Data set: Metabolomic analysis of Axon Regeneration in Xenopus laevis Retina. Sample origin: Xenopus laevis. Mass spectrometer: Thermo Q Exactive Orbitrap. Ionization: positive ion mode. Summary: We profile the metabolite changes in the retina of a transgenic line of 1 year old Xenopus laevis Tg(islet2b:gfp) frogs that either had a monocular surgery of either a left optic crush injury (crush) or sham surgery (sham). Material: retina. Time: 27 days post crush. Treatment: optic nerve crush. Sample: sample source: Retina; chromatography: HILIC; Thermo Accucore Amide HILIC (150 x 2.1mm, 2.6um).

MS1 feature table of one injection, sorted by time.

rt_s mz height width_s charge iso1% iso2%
367 104.107 1.6e6 7 1 0 -
367 105.042 6.8e5 4 1 9 -
367 284.330 5.4e5 5 1 20 2
367 232.115 2.9e5 4 1 9 -
367 74.097 2.0e5 5 1 9 -
373 104.107 5.8e5 4 - - -
373 105.042 4.1e5 4 - - -
376 284.330 3.9e5 6 1 19 2
376 74.097 3.4e5 4 1 4 -
376 86.097 1.9e5 4 1 6 -
383 104.107 2.7e5 5 - - -
389 284.330 4.5e5 4 1 20 2
392 104.107 4.8e5 4 - - -
392 105.042 3.4e5 4 1 5 -
396 104.107 1.7e6 6 1 5 -
396 105.042 9.4e5 6 1 4 -
396 284.330 6.4e5 4 1 19 2
396 74.097 3.7e5 4 1 4 -
396 113.107 2.1e5 4 1 6 -
396 86.097 1.7e5 4 1 4 -
404 104.107 1.0e6 4 - - -
404 105.042 6.0e5 4 - - -
404 284.330 2.9e5 6 1 20 2
420 113.107 2.1e5 5 - - -
425 284.330 4.9e5 4 1 20 2
426 104.107 1.1e6 6 1 5 -
431 105.042 7.8e5 5 - - -
434 105.042 1.9e6 6 1 4 -
434 284.330 8.9e5 4 1 19 2
434 113.107 5.0e5 3 1 7 -
434 102.092 4.5e5 5 1 5 -
434 86.097 4.4e5 5 1 5 -
434 83.061 2.1e5 5 - - -
434 79.990 1.9e5 5 - - -
439 104.107 4.1e5 4 - - -
441 105.042 1.7e6 7 - - -
441 83.061 1.8e5 4 - - -
442 105.042 5.7e5 4 - - -
447 284.330 1.3e6 3 1 19 2
447 113.107 8.3e5 3 1 6 -
447 102.092 7.8e5 4 1 5 -
447 86.097 7.5e5 4 1 5 -
447 83.061 4.2e5 4 - - -
447 105.111 3.3e5 4 - - -
447 79.990 3.1e5 3 - - -
447 273.166 2.7e5 3 1 13 -
447 111.092 2.1e5 3 - - -
447 102.128 1.9e5 4 - - -
455 284.330 3.3e5 3 1 19 2
455 102.092 1.7e5 4 1 6 -
462 284.330 5.5e5 4 1 20 -
462 113.107 2.8e5 3 - - -
468 104.107 1.8e6 3 1 0 -
468 105.042 1.2e6 5 1 4 -
468 102.092 3.0e5 5 1 6 -
468 86.097 2.2e5 5 1 5 -
470 104.107 1.7e6 9 1 0 -
470 74.097 7.5e5 4 1 5 -
470 284.330 5.8e5 6 1 19 2
470 113.107 4.2e5 5 1 6 -
479 113.107 1.9e5 6 - - -
482 104.107 1.2e6 4 1 0 -
482 105.042 7.4e5 4 1 7 -
482 74.097 4.2e5 6 1 7 -
483 284.330 5.0e5 4 1 20 2
483 74.097 4.1e5 6 1 7 -
483 102.092 3.0e5 3 1 5 -
483 86.097 2.0e5 4 1 4 -
484 104.107 1.9e6 3 1 0 -
487 105.042 5.0e5 3 1 7 -
487 74.097 2.9e5 3 1 9 -
488 104.107 7.9e5 6 1 7 -
490 105.042 1.4e6 9 1 3 -
490 102.092 2.4e5 6 - - -
491 104.107 1.2e6 4 1 5 -
491 113.107 3.3e5 4 1 8 -
492 284.330 4.5e5 7 1 20 -
499 284.330 5.0e5 4 1 18 -
499 102.092 1.9e5 5 1 6 -
504 284.330 4.1e5 5 1 19 -
506 104.107 3.0e5 4 - - -
506 113.107 2.4e5 3 1 10 -
509 104.107 1.4e6 7 1 4 -
509 102.092 2.7e5 3 1 5 -
511 104.107 7.9e5 4 1 8 -
514 105.042 1.8e5 6 - - -
521 104.107 1.4e6 4 - - -
521 105.042 6.3e5 5 - - -
521 113.107 5.9e5 4 1 8 -
521 284.330 4.2e5 3 1 19 2
522 74.097 3.6e5 4 - - -
524 104.107 9.7e5 4 1 10 -
525 105.043 1.7e6 4 1 4 -
525 74.097 8.8e5 8 1 4 -
525 102.092 4.9e5 3 1 5 -
525 86.097 2.7e5 4 1 5 -
525 83.061 2.5e5 3 1 5 -
528 104.107 8.7e5 4 - - -
536 284.330 2.6e5 4 1 18 -
540 104.107 3.7e5 4 1 12 -
541 105.042 7.7e5 4 1 4 -
541 113.107 1.8e5 3 1 8 -
541 102.092 1.7e5 4 1 6 -
542 104.107 6.6e5 3 1 7 -
542 105.042 5.4e5 3 1 6 -
542 284.330 1.7e5 4 1 18 -
555 113.107 2.0e5 4 1 7 -
562 104.107 3.8e5 5 1 15 -
562 105.042 2.8e5 3 1 12 -
564 74.097 2.9e5 4 1 4 -
564 113.107 2.7e5 6 1 6 -
564 102.092 2.0e5 5 1 4 -
570 113.107 2.0e5 8 - - -
573 74.097 1.8e5 5 - - -
574 83.061 3.1e5 3 - - -
574 284.330 2.5e5 3 1 19 -
574 79.990 2.2e5 4 - - -
582 284.330 2.1e5 3 1 20 -
582 102.092 1.9e5 3 - - -
590 113.107 2.8e5 3 1 7 -
593 104.107 4.5e5 8 - - -
596 104.107 2.8e5 3 - - -
597 104.107 6.0e5 9 - - -
597 105.042 5.3e5 7 - - -
599 104.107 3.5e5 4 1 12 1
599 105.042 2.6e5 6 1 12 -
600 74.097 3.2e5 3 1 4 -
600 102.092 2.2e5 3 1 5 -
604 105.042 4.7e5 4 - - -
610 104.107 3.0e5 7 - - -
613 113.107 1.8e5 4 1 7 -
617 104.107 3.5e5 8 - - -
617 105.042 2.6e5 8 - - -
617 113.107 2.6e5 4 1 7 -
617 284.330 1.8e5 4 1 20 -
625 113.107 2.7e5 4 1 7 -
643 113.107 1.7e5 5 - - -
650 74.097 1.8e5 4 1 11 -
652 86.097 1.8e5 5 - - -
652 83.061 1.7e5 5 - - -
654 104.107 1.2e6 4 1 6 -
654 105.042 1.0e6 4 - - -
654 102.092 3.3e5 4 1 5 -
670 102.092 2.7e5 4 1 5 -
674 104.107 1.1e6 3 1 5 -
680 105.042 6.1e5 4 - - -
680 113.107 4.4e5 4 1 7 -
680 74.097 2.9e5 4 - - -
680 284.330 2.2e5 4 1 19 -
683 113.107 2.9e5 5 - - -
691 105.042 3.9e5 3 1 12 -
691 113.107 3.1e5 3 1 10 -
691 74.097 2.8e5 3 1 10 -
692 284.330 1.8e5 4 1 20 -
693 74.097 6.5e5 7 1 4 -
693 113.107 4.7e5 3 1 6 -
693 86.097 2.3e5 3 1 4 -
693 83.061 2.0e5 3 1 5 -
697 102.092 2.1e5 4 - - -
702 83.061 2.4e5 6 - - -
702 273.166 2.3e5 5 1 13 -
702 111.092 1.7e5 8 - - -
706 104.107 5.6e5 3 - - -
707 105.042 1.7e6 7 - - -
707 74.097 1.4e6 5 - - -
707 102.092 8.5e5 4 1 5 -
707 86.097 4.0e5 4 1 5 -
707 83.061 3.1e5 5 - - -
707 79.990 1.7e5 3 - - -
708 105.042 5.2e5 5 - - -
715 105.042 2.0e6 5 1 4 -
715 284.330 1.6e6 4 1 20 2
715 102.092 1.5e6 4 1 5 -
715 113.107 1.4e6 4 1 7 -
715 86.097 8.4e5 4 1 5 -
715 83.061 6.5e5 4 1 4 -
715 273.166 4.3e5 4 - - -
715 144.982 4.0e5 4 1 5 41
715 279.093 3.6e5 4 1 20 -
715 111.092 3.0e5 4 1 7 -
715 105.111 2.6e5 4 1 3 -
715 217.104 2.3e5 4 - - -
715 79.990 2.3e5 4 1 2 -
715 255.156 2.2e5 4 - - -
715 102.128 2.2e5 4 - - -
715 313.198 2.0e5 4 - - -
715 298.310 2.0e5 4 1 18 -
715 352.181 1.9e5 4 1 19 -
715 332.330 1.9e5 4 1 24 -
715 256.299 1.8e5 4 1 16 -
719 105.042 1.4e6 4 1 4 -
719 86.097 7.6e5 4 1 4 -
719 83.061 3.8e5 4 1 5 -
719 105.111 2.4e5 4 1 4 -
719 79.990 2.2e5 4 - - -
719 102.128 1.8e5 4 1 7 -
720 113.107 1.8e6 3 1 7 -
720 273.166 7.7e5 3 1 13 -
720 279.093 7.4e5 4 1 18 1
720 144.982 6.7e5 3 1 4 43
720 332.330 4.8e5 4 1 22 4
720 298.310 4.5e5 4 1 23 -
720 256.299 4.3e5 4 1 19 -
720 313.198 4.2e5 3 1 14 -
720 217.104 3.9e5 3 1 7 -
720 255.156 3.8e5 3 1 13 -
720 304.299 3.8e5 4 1 24 -
720 352.181 3.5e5 4 1 24 -
720 111.092 3.5e5 3 1 6 -
720 282.315 3.1e5 4 1 19 10
720 324.150 2.7e5 4 1 23 -
720 125.107 2.6e5 3 1 9 -
720 337.145 2.5e5 3 1 21 4
720 208.039 2.4e5 3 1 6 -
720 300.325 2.3e5 4 1 19 -
720 196.206 2.3e5 3 1 15 -
720 215.125 2.2e5 3 1 10 -
720 353.144 2.2e5 4 1 28 -
720 182.190 2.1e5 3 1 10 -
720 263.088 1.9e5 4 1 23 -
720 203.175 1.9e5 3 1 10 -
720 146.117 1.8e5 3 1 5 -
720 167.154 1.7e5 4 1 8 16
723 104.107 7.0e5 8 - - -
728 113.107 4.6e5 3 1 7 -
728 86.097 4.5e5 3 1 5 -
728 83.061 3.5e5 3 - - -
728 102.128 2.3e5 4 1 7 -
729 284.330 1.1e6 4 1 20 -
729 279.092 2.5e5 4 1 22 -
729 144.982 2.1e5 4 1 5 44
732 74.097 1.4e6 3 - - -
732 83.061 2.1e5 4 - - -
736 284.330 1.5e6 4 1 20 2
736 104.107 1.3e6 4 - - -
736 102.092 3.5e5 4 - - -
736 279.093 3.0e5 4 1 20 2
736 273.166 2.7e5 4 1 12 -
736 332.330 2.0e5 4 1 24 4
736 352.181 1.9e5 4 1 24 -
736 298.310 1.9e5 4 1 20 -
736 256.299 1.8e5 4 1 16 -
740 284.330 7.5e5 4 1 22 -
740 102.092 5.3e5 4 1 5 -
740 113.107 4.2e5 9 1 7 -
740 273.166 1.8e5 4 1 15 -
744 104.107 2.7e5 6 - - -
745 104.107 3.8e5 7 - - -
746 74.097 2.9e5 5 - - -
748 102.092 3.8e5 4 - - -
749 113.107 8.7e5 4 1 7 -
749 79.990 3.4e5 6 - - -
751 86.097 1.7e6 5 1 5 -
751 113.107 9.3e5 8 1 7 -
751 83.061 5.9e5 6 1 4 -
751 102.128 5.1e5 5 1 8 -
751 105.110 4.9e5 5 1 3 -
751 273.166 4.8e5 6 1 13 -
751 279.092 4.5e5 5 1 18 2
751 88.112 4.3e5 5 1 6 -
751 352.181 3.9e5 5 1 22 3
751 332.330 3.4e5 5 1 25 3
751 298.309 3.0e5 5 1 21 -
751 256.299 2.8e5 5 1 19 -
751 304.299 2.7e5 5 1 22 -
751 282.315 2.5e5 6 1 22 8
751 324.150 2.4e5 5 1 22 3
751 217.104 2.2e5 6 1 11 -
751 75.100 2.1e5 6 - - -
751 111.092 2.0e5 6 - - -
751 313.197 1.9e5 6 1 17 -
751 255.156 1.9e5 6 1 13 -
751 263.088 1.8e5 5 1 21 5
759 83.061 4.4e5 4 - - -
759 273.166 2.8e5 5 - - -
759 79.990 2.0e5 4 - - -
759 75.100 1.9e5 4 - - -
760 144.982 3.2e5 5 1 4 44
761 113.107 2.3e5 4 - - -
767 86.097 1.9e6 4 1 6 -
767 102.092 1.9e6 6 1 6 1
767 83.061 1.0e6 4 1 5 -
767 113.107 9.3e5 6 1 7 -
767 352.181 6.9e5 6 1 23 4
767 279.092 6.8e5 6 1 21 1
767 102.128 6.6e5 3 1 7 -
767 273.166 5.8e5 6 1 13 -
767 332.330 5.4e5 7 - - -
767 88.112 5.3e5 6 1 5 -
767 105.110 4.9e5 6 1 3 -
767 298.309 4.6e5 7 1 23 2
767 79.990 4.5e5 4 - - -
767 256.299 4.0e5 7 1 19 -
767 304.299 3.8e5 6 - - -
767 324.150 3.5e5 7 1 26 -
767 217.104 2.9e5 6 1 7 -
767 337.145 2.7e5 4 1 22 -
767 75.100 2.5e5 4 - - -
767 300.325 2.2e5 7 1 20 -
767 111.092 2.2e5 4 1 6 -
767 313.197 2.2e5 6 1 14 -
767 353.144 2.1e5 6 - - -
767 255.156 2.1e5 4 1 9 -
767 215.125 1.9e5 6 1 13 -
767 203.175 1.8e5 6 1 10 -
767 87.092 1.8e5 4 - - -
770 282.315 3.9e5 7 - - -
770 102.128 3.0e5 4 - - -
770 263.088 2.4e5 7 - - -
776 113.107 1.1e6 4 1 5 -
776 88.112 1.0e6 4 1 6 -
776 102.128 9.1e5 4 1 6 -
776 105.111 8.7e5 4 1 4 -
776 352.182 8.2e5 4 1 24 2
776 273.167 7.7e5 4 1 12 -
776 332.330 7.6e5 4 1 28 3
776 279.093 7.6e5 4 1 19 -
776 83.061 7.0e5 4 1 5 -
776 298.310 6.3e5 4 1 18 1
776 304.299 5.8e5 4 1 22 -
776 256.299 5.7e5 4 1 17 -
776 282.315 5.0e5 4 1 18 -
776 324.150 4.3e5 4 1 21 -
776 217.104 3.7e5 4 1 8 -
776 75.100 3.5e5 4 - - -
776 263.088 3.5e5 4 1 21 4
776 337.146 3.2e5 4 1 22 -
776 313.198 2.9e5 4 1 17 -
776 300.325 2.8e5 4 1 20 -
776 353.144 2.8e5 4 1 30 -
776 146.117 2.6e5 4 1 6 -
776 111.092 2.4e5 4 - - -
776 79.990 2.3e5 4 - - -
776 167.154 2.1e5 4 1 12 15
776 360.361 2.1e5 4 1 25 -
776 255.156 2.0e5 4 - - -
776 95.061 2.0e5 3 - - -
776 215.125 2.0e5 4 - - -
776 118.123 2.0e5 4 - - -
776 203.175 1.9e5 4 1 12 -
776 331.208 1.8e5 4 1 13 -
782 279.093 1.8e6 4 1 20 1
782 352.182 1.7e6 4 1 23 2
782 332.330 1.4e6 4 1 26 3
782 113.107 1.4e6 4 1 7 -
782 298.310 1.2e6 4 1 20 2
782 88.112 1.0e6 4 1 6 -
782 304.299 1.0e6 4 1 20 -
782 273.167 1.0e6 4 1 13 -
782 256.299 9.8e5 4 1 19 -
782 102.128 9.7e5 4 1 6 -
782 282.315 9.7e5 4 1 17 6
782 324.150 8.5e5 4 1 21 2
782 105.111 8.0e5 4 1 4 -
782 263.088 6.4e5 4 1 18 5
782 217.104 5.7e5 4 1 8 -
782 337.146 5.4e5 4 1 18 -
782 353.144 5.2e5 4 1 25 -
782 144.982 5.0e5 4 1 3 40
782 146.117 5.0e5 4 1 8 4
782 300.325 4.8e5 4 1 17 -
782 167.154 4.3e5 4 1 10 16
782 203.175 3.8e5 4 1 8 -
782 313.198 3.7e5 4 1 17 -
782 360.362 3.5e5 4 1 25 -
782 277.113 3.5e5 4 1 19 -
782 118.123 3.3e5 4 1 9 -
782 215.125 3.2e5 4 1 9 -
782 255.156 3.0e5 4 1 9 -
782 111.092 2.7e5 4 1 6 -
782 125.107 2.7e5 4 - - -
782 331.208 2.6e5 4 1 16 -
782 155.144 2.5e5 4 1 6 -
782 261.130 2.5e5 4 1 10 -
782 305.156 2.2e5 4 1 10 -
782 130.159 2.2e5 4 - - -
782 196.206 2.1e5 4 1 13 -
782 132.102 2.1e5 4 1 12 13
782 296.294 2.0e5 4 1 22 -
782 202.180 1.8e5 4 - - -
782 240.180 1.7e5 4 1 10 -
782 95.061 1.7e5 4 - - -
785 104.107 2.0e6 5 1 1 1
785 74.097 1.1e6 5 - - -
785 86.097 4.4e5 3 - - -
786 105.042 1.6e6 3 1 4 -
786 102.128 5.6e5 3 1 7 -
786 105.110 5.0e5 4 1 3 -
786 352.181 4.9e5 4 1 21 2
786 113.107 4.3e5 4 1 6 -
786 279.092 4.0e5 4 1 17 -
786 332.330 3.8e5 4 1 26 3
786 298.310 3.5e5 4 1 20 -
786 83.061 3.3e5 4 - - -
786 304.299 2.9e5 4 1 23 -
786 256.299 2.7e5 4 1 16 -
786 282.315 2.6e5 4 1 19 8
786 273.166 2.6e5 4 1 14 -
786 324.150 2.3e5 4 1 21 -
786 263.088 1.7e5 4 1 18 6
